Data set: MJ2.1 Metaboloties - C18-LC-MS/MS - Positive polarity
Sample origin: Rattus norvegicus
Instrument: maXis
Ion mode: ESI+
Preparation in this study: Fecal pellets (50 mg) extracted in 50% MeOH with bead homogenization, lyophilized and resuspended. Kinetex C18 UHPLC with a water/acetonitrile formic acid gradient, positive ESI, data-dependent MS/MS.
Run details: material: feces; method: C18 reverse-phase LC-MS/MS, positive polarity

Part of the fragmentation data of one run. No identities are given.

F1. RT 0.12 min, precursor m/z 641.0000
-----
> 100.9700 0.23
> 318.8141 0.24
> 393.9664 0.24
> 407.8306 0.23
> 427.8690 0.33
> 482.7871 0.22
> 528.9218 0.22
> 562.0079 0.23
> 571.6768 0.23
> 582.0103 0.36
> 602.0187 1.00
> 602.1631 0.23
> 603.0262 0.24
> 603.2223 0.25
-----

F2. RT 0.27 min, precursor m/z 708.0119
-----
> 175.0470 0.26
> 220.0643 0.31
> 336.0918 0.30
> 365.0726 0.33
> 427.1369 0.30
> 455.1038 1.00
> 456.1071 0.33
> 503.1040 0.24
> 527.1367 0.54
> 582.0153 0.31
> 602.0255 0.64
> 603.0239 0.24
> 622.0305 0.40
> 708.0131 0.64
-----

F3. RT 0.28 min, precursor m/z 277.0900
-----
> 98.9766 0.05
> 125.0706 0.06
> 132.0386 0.05
> 138.0545 0.06
> 143.0893 0.05
> 144.0652 0.05
> 149.0227 0.05
> 157.0345 0.05
> 177.0070 0.10
> 177.0414 0.06
> 220.0724 0.05
> 258.1015 0.05
> 275.0688 0.05
> 277.0883 1.00
-----

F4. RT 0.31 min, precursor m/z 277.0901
-----
> 84.0781 0.10
> 90.0545 0.08
> 110.0951 0.08
> 110.9766 0.13
> 120.0837 0.08
> 122.0635 0.10
> 129.9428 0.08
> 140.0355 0.09
> 149.0188 0.08
> 149.1161 0.08
> 169.0217 0.13
> 170.0556 0.11
> 187.0531 0.08
> 277.0880 1.00
-----

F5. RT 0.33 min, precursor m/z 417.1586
-----
> 97.0277 0.56
> 99.0503 0.41
> 109.0273 0.65
> 111.0439 1.00
> 123.0432 0.42
> 127.0377 0.78
> 129.0528 0.40
> 139.0367 0.42
> 147.0636 0.95
> 165.0748 0.44
> 172.0952 0.39
> 183.0846 0.54
> 199.0637 0.62
> 381.0532 0.48
-----

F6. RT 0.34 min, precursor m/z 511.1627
-----
> 122.0657 0.04
> 195.0618 0.05
> 243.0194 0.05
> 257.0582 0.04
> 259.0793 0.04
> 277.0885 0.11
> 279.0247 0.04
> 292.9703 0.04
> 399.0692 0.05
> 419.1166 0.04
> 471.0687 0.05
> 473.0854 0.05
> 509.1467 0.12
> 511.1613 1.00
-----

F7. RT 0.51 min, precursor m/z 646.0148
-----
> 115.0375 0.11
> 254.0102 0.10
> 267.2198 0.10
> 354.1030 0.09
> 361.9275 0.11
> 372.2118 0.09
> 462.9695 0.09
> 495.3835 0.10
> 521.9897 0.10
> 527.1199 0.15
> 557.8474 0.08
> 622.0409 0.09
> 644.0066 1.00
> 646.0137 0.12
-----

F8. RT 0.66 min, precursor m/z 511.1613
-----
> 85.0269 0.13
> 248.0318 0.07
> 263.0599 0.08
> 265.0662 0.10
> 293.0416 0.08
> 301.0321 0.10
> 303.9886 0.09
> 326.0754 0.07
> 369.8566 0.08
> 376.9447 0.07
> 413.8267 0.08
> 435.1252 0.07
> 509.1391 0.10
> 511.1616 1.00
-----

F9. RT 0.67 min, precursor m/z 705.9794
-----
> 249.9832 0.15
> 266.0673 0.14
> 477.1116 0.17
> 501.8073 0.14
> 516.4403 0.16
> 520.9501 0.14
> 582.0247 0.15
> 602.0213 0.53
> 603.1146 0.18
> 606.6499 0.15
> 644.0105 0.34
> 645.0038 0.15
> 685.9872 0.27
> 705.9827 1.00
-----

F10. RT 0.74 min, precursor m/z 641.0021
-----
> 290.9286 0.25
> 335.0616 0.25
> 335.0870 0.29
> 387.9438 0.32
> 399.0135 0.26
> 402.4283 0.26
> 451.0735 0.26
> 455.9876 0.25
> 540.0078 0.31
> 547.1647 0.32
> 582.0150 0.37
> 602.0172 1.00
> 603.0251 0.32
> 620.9390 0.30
-----

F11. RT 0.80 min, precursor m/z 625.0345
-----
> 393.9702 0.04
> 455.9872 0.04
> 475.9924 0.04
> 477.9889 0.06
> 540.0045 0.15
> 541.0081 0.04
> 558.0162 0.05
> 622.0288 1.00
> 623.0306 0.34
-----

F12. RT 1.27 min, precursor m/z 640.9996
-----
> 138.9881 0.13
> 192.9461 0.14
> 426.7429 0.13
> 436.8437 0.14
> 444.8668 0.14
> 458.3059 0.16
> 471.8264 0.16
> 483.4207 0.14
> 562.0441 0.17
> 578.7673 0.13
> 602.0203 1.00
> 603.0181 0.31
> 622.0140 0.17
> 638.0883 0.16
-----

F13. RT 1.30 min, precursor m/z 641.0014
-----
> 183.9565 0.18
> 294.9644 0.15
> 341.2475 0.15
> 403.1546 0.16
> 455.9871 0.19
> 497.8875 0.16
> 503.3051 0.18
> 507.0095 0.20
> 511.4915 0.17
> 562.0093 0.29
> 602.0169 1.00
> 603.0276 0.28
> 622.0229 0.16
> 638.0131 0.18
-----

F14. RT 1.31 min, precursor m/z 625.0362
-----
> 393.9699 0.03
> 477.9882 0.05
> 540.0049 0.11
> 541.0073 0.04
> 558.0153 0.04
> 622.0283 1.00
> 623.0305 0.30
-----

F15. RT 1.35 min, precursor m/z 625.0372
-----
> 393.9706 0.05
> 475.9910 0.04
> 477.9878 0.06
> 540.0051 0.15
> 541.0083 0.04
> 558.0155 0.05
> 622.0282 1.00
> 623.0308 0.30
-----

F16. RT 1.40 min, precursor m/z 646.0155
-----
> 145.0175 0.09
> 173.0538 0.09
> 361.2851 0.09
> 363.8746 0.09
> 456.4099 0.11
> 456.7837 0.09
> 480.0653 0.09
> 515.9484 0.09
> 517.8151 0.09
> 529.0546 0.09
> 530.6152 0.09
> 565.1643 0.09
> 598.7191 0.10
> 644.0117 1.00
-----

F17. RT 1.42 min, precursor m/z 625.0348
-----
> 331.9519 0.03
> 393.9698 0.04
> 455.9855 0.04
> 475.9915 0.04
> 477.9876 0.07
> 540.0060 0.17
> 541.0085 0.04
> 558.0163 0.07
> 622.0286 1.00
> 623.0306 0.32
-----

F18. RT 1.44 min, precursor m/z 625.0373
-----
> 393.9703 0.04
> 455.9857 0.03
> 475.9935 0.03
> 477.9901 0.05
> 540.0050 0.15
> 541.0061 0.04
> 558.0167 0.04
> 622.0286 1.00
> 623.0312 0.35
-----

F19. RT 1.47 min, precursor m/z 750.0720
-----
> 127.0738 0.13
> 129.0522 1.00
> 154.9478 0.11
> 476.0074 0.13
> 476.5518 0.15
> 519.9978 0.11
> 531.7696 0.10
> 602.0278 0.12
> 622.0287 0.11
> 644.0038 0.21
> 679.4161 0.12
> 705.9705 0.23
> 709.9357 0.12
> 729.9198 0.16
-----

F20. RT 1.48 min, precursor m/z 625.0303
-----
> 393.9705 0.05
> 413.9754 0.03
> 415.9719 0.03
> 475.9926 0.04
> 477.9877 0.06
> 540.0051 0.14
> 541.0084 0.04
> 558.0126 0.05
> 622.0282 1.00
> 623.0309 0.33
-----

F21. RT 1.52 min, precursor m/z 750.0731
-----
> 128.1089 0.12
> 129.0516 1.00
> 130.0553 0.14
> 359.2774 0.15
> 582.0278 0.16
> 595.9104 0.12
> 602.0184 0.17
> 621.0779 0.12
> 622.0327 0.29
> 660.9802 0.22
> 705.9785 0.56
> 711.9323 0.24
> 715.5908 0.13
> 729.9117 0.12
-----

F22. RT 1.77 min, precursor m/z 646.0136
-----
> 161.0124 0.11
> 184.0455 0.12
> 262.9342 0.13
> 263.8732 0.11
> 298.8492 0.12
> 313.9728 0.10
> 444.8165 0.11
> 473.1595 0.11
> 549.4599 0.10
> 550.7609 0.14
> 585.3577 0.10
> 602.0233 0.10
> 644.0094 1.00
> 646.0146 0.17
-----

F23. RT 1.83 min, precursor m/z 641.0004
-----
> 192.9654 0.20
> 201.9947 0.19
> 317.9910 0.16
> 327.0923 0.16
> 371.9703 0.27
> 408.0798 0.18
> 427.3221 0.15
> 472.8481 0.18
> 538.0137 0.16
> 551.4796 0.15
> 602.0204 1.00
> 603.0242 0.24
> 603.1049 0.16
> 630.9867 0.21
-----

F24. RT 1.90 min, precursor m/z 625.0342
-----
> 393.9693 0.03
> 475.9919 0.04
> 477.9879 0.06
> 540.0049 0.12
> 541.0056 0.03
> 558.0144 0.04
> 622.0283 1.00
> 623.0310 0.29
-----

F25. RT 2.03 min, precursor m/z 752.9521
-----
> 129.0534 1.00
> 132.1025 0.14
> 232.9842 0.18
> 520.0002 0.16
> 576.9847 0.15
> 578.2175 0.17
> 602.0211 0.28
> 707.9158 0.15
> 709.9384 0.29
> 711.9266 0.22
> 713.9148 0.15
> 727.9484 0.14
> 731.9332 0.14
> 749.9493 0.16
-----

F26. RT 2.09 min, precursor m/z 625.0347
-----
> 331.9525 0.04
> 393.9696 0.05
> 455.9874 0.04
> 477.9892 0.06
> 540.0051 0.14
> 558.0156 0.05
> 622.0286 1.00
> 623.0303 0.32
-----

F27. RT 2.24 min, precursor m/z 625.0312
-----
> 393.9699 0.05
> 415.9707 0.03
> 455.9844 0.03
> 475.9922 0.06
> 477.9889 0.06
> 540.0050 0.15
> 541.0062 0.04
> 558.0153 0.06
> 622.0284 1.00
> 623.0313 0.34
-----

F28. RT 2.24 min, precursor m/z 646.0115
-----
> 306.0060 0.09
> 339.2158 0.10
> 410.9280 0.09
> 447.4747 0.09
> 449.7950 0.10
> 451.1200 0.09
> 500.3283 0.09
> 507.9633 0.13
> 511.1228 0.10
> 546.8160 0.10
> 570.1519 0.10
> 582.9839 0.09
> 627.2567 0.09
> 644.0095 1.00
-----

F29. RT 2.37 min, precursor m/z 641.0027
-----
> 256.9180 0.13
> 260.9939 0.13
> 270.9836 0.16
> 278.0061 0.18
> 358.9684 0.13
> 360.0579 0.17
> 382.9671 0.13
> 391.9680 0.16
> 396.4404 0.14
> 490.7704 0.14
> 540.0025 0.14
> 562.0006 0.17
> 602.0188 1.00
> 603.0240 0.21
-----

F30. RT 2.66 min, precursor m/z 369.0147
-----
> 95.0850 0.72
> 100.9730 1.00
> 124.0928 0.72
> 147.1079 0.67
> 180.9433 0.72
> 189.0383 0.72
> 212.9186 0.70
> 241.0560 0.67
> 279.9555 0.67
> 287.1423 0.87
> 288.9957 0.78
> 311.1751 0.75
> 316.3448 0.79
> 337.0043 0.73
-----
